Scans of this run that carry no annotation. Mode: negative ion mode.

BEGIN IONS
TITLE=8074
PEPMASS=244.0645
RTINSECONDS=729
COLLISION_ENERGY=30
115.919 100
184.043 72
100.932 44
158.974 35
217.901 11
166.033 10
116.928 3
99.925 2
134.046 2
END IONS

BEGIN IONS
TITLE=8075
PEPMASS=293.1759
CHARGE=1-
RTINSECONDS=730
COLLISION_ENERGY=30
221.154 100
236.105 95
220.147 38
293.178 34
193.159 9
71.012 7
96.959 5
221.129 2
192.115 2
236.084 2
249.186 2
263.205 1
91.997 1
END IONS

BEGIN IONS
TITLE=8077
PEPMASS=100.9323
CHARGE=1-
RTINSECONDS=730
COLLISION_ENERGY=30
100.932 100
99.925 55
END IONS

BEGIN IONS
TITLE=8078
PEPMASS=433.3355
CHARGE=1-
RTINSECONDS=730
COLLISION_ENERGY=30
331.267 100
373.315 70
278.768 22
269.121 21
97.065 18
229.158 17
END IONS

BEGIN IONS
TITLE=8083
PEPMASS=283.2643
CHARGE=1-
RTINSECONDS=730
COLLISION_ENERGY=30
283.264 100
70.814 1
END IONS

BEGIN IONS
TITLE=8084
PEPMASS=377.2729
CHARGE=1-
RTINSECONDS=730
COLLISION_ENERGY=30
213.074 100
115.124 10
300.114 9
180.860 8
304.224 8
END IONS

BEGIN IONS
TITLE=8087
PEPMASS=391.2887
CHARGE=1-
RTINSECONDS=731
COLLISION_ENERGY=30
331.269 100
214.259 31
214.283 20
180.527 8
99.721 7
369.212 7
85.279 7
297.505 6
95.718 6
89.301 6
83.176 5
END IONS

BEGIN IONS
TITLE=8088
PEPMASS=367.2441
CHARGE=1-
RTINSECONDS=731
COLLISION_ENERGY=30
217.635 100
165.344 37
155.496 36
254.156 34
117.237 32
125.193 31
END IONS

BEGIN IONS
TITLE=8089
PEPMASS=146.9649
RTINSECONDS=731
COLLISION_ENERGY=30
74.377 100
72.956 95
END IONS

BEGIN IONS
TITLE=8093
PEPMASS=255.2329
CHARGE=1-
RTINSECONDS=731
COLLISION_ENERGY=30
255.233 100
255.297 1
255.283 1
END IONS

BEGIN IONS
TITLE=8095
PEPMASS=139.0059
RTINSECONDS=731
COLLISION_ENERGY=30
96.959 100
139.006 35
END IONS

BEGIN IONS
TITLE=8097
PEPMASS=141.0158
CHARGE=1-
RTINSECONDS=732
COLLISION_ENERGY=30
98.955 100
91.182 95
138.304 87
93.455 86
119.444 85
END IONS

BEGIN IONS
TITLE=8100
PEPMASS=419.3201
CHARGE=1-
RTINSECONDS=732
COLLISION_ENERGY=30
113.060 100
87.007 64
149.848 60
99.043 51
174.821 48
97.065 48
END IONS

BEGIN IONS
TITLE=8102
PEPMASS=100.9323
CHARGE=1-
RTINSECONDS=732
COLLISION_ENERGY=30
100.932 100
99.925 52
100.912 1
END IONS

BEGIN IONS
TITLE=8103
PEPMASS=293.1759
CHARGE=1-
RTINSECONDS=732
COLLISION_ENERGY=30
236.105 100
221.154 94
293.178 33
220.147 32
193.159 8
71.012 6
96.959 4
249.184 3
192.114 2
221.175 1
221.180 1
END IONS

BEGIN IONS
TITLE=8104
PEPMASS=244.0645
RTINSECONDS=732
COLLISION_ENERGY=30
115.919 100
184.043 50
158.975 41
100.932 39
217.901 10
166.033 6
116.928 3
134.046 3
87.007 2
158.938 1
185.911 1
END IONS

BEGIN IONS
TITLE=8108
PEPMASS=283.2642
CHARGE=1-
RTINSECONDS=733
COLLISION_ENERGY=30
283.264 100
283.340 1
283.324 1
283.205 1
END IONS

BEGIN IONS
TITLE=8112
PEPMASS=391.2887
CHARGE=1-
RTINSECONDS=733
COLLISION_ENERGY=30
331.268 100
214.155 79
277.010 10
363.974 10
174.866 9
END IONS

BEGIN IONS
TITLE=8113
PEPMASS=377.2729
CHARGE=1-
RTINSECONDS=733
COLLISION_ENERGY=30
213.089 100
213.063 63
304.247 15
362.026 15
END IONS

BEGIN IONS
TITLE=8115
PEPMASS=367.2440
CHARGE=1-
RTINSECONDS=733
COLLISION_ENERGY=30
190.844 100
97.000 78
196.571 74
END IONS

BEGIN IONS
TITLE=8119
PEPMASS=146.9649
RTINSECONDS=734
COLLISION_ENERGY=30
103.071 100
END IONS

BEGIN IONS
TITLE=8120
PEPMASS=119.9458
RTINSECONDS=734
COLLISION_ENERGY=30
120.055 100
END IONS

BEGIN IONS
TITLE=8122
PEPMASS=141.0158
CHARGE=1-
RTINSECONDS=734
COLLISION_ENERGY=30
98.954 100
116.491 70
73.980 64
83.322 64
72.816 50
END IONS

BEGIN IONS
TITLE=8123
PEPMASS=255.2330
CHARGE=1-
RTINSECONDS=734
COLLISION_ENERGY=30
255.233 100
255.169 1
255.313 1
255.297 1
255.283 1
END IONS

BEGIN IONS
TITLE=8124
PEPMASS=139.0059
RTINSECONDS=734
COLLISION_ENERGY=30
96.959 100
139.006 34
79.956 1
END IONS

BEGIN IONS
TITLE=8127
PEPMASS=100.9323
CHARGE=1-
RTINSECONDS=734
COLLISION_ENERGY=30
100.932 100
99.925 51
100.911 1
END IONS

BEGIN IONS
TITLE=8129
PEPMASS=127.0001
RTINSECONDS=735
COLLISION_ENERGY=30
103.359 100
END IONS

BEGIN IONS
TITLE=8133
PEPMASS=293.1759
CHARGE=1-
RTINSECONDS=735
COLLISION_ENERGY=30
236.105 100
221.154 95
220.147 34
293.178 33
193.159 10
71.012 7
96.959 5
249.186 4
192.116 3
221.133 1
261.879 1
END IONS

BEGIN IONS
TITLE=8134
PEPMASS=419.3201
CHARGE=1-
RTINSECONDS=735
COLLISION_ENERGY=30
218.293 100
113.060 39
373.636 25
70.995 22
91.778 21
78.431 20
END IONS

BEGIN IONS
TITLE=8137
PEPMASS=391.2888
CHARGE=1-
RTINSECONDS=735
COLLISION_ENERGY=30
331.268 100
215.606 27
114.222 8
114.594 7
171.379 7
END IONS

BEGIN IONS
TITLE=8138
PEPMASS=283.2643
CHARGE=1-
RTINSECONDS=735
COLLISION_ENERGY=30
283.264 100
70.814 1
214.158 1
END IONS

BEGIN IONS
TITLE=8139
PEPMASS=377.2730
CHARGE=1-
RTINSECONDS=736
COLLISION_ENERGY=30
208.962 100
204.008 92
171.210 91
123.995 90
END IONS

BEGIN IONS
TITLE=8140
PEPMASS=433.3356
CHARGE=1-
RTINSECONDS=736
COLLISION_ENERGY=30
331.267 100
373.316 49
226.630 27
108.737 26
296.847 26
123.496 25
90.730 24
END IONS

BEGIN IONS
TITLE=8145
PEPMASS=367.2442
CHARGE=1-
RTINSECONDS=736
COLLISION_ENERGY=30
256.011 100
239.198 91
108.000 82
75.108 76
END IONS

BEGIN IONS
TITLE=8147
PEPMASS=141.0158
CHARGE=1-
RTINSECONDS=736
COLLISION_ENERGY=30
98.955 100
137.555 74
95.482 69
104.466 59
END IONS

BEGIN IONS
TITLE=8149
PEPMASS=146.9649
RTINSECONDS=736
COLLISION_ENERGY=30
104.969 100
93.864 96
73.244 83
END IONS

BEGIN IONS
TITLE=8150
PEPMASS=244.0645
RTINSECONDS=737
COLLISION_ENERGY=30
115.919 100
184.043 44
100.932 43
158.975 39
217.900 10
116.927 7
166.033 6
99.924 5
134.046 3
185.911 2
132.923 2
158.939 2
116.950 2
131.895 1
END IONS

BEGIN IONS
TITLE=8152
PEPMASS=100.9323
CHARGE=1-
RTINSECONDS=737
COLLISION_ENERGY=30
100.932 100
99.925 54
END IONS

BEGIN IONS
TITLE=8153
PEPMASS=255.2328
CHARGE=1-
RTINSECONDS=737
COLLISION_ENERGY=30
255.233 100
255.170 1
255.297 1
255.312 1
255.283 1
END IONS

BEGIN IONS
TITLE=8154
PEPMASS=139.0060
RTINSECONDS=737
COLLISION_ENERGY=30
96.959 100
139.006 37
END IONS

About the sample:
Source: Homo sapiens
Acquired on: Thermo Q Exactive HF hybrid Orbitrap
Mass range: lowmz
Time: 6 days
Genotype: HADHA knockout
Material: iPSC-derived cardiomyocytes
Method: reversed phase C18, negative mode
Treatment: fatty acid supplementation
Study: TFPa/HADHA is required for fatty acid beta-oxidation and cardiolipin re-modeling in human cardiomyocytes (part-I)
